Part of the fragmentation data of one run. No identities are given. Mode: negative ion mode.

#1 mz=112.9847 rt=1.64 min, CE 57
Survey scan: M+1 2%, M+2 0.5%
[
68.995: 1000
112.985: 36
]

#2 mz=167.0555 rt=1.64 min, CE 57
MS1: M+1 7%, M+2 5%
[
53.031: 565
66.034: 704
123.055: 1000
160.128: 634
]

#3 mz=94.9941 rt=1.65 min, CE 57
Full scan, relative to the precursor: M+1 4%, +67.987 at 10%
[
50.253: 180
56.887: 170
75.818: 190
94.994: 1000
]

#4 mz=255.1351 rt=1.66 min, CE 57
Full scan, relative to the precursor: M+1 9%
[
66.072: 68
127.051: 124
145.061: 1000
227.167: 70
255.136: 377
]

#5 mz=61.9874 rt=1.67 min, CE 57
[
56.909: 11
61.987: 1000
]

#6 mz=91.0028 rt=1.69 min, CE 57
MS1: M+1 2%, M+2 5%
[
52.979: 1000
60.786: 896
78.602: 844
]

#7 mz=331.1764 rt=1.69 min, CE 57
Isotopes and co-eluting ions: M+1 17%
[
75.008: 308
85.028: 219
113.071: 98
126.015: 83
197.903: 103
237.044: 101
251.055: 138
308.185: 98
331.176: 1000
]

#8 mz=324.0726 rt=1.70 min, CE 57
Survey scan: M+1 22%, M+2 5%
[
74.919: 317
119.983: 271
129.018: 434
150.055: 402
165.143: 346
194.046: 1000
319.687: 347
]

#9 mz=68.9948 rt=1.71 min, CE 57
[
53.795: 29
54.356: 24
56.537: 23
68.995: 1000
]

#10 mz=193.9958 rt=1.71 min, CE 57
[
93.034: 604
121.029: 61
148.039: 41
150.055: 1000
]

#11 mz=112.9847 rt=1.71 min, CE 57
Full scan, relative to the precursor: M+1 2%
[
68.995: 1000
112.985: 40
]

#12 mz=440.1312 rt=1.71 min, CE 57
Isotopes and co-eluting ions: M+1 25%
[
59.890: 133
69.040: 133
73.070: 143
93.034: 243
150.056: 451
194.046: 1000
209.958: 166
235.200: 140
242.229: 137
401.265: 141
]

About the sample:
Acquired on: Thermo Q Exactive HF hybrid Orbitrap
Preparation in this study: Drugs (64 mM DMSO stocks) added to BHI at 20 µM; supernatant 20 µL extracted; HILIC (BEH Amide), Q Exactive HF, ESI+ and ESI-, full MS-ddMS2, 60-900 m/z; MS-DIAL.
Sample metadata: medium: Brain Heart Infusion; run type: medium control; material: bacterial growth medium; chromatography: HILIC; ACQUITY UPLC BEH Amide (150 x 2.1mm,1.7um)
Project: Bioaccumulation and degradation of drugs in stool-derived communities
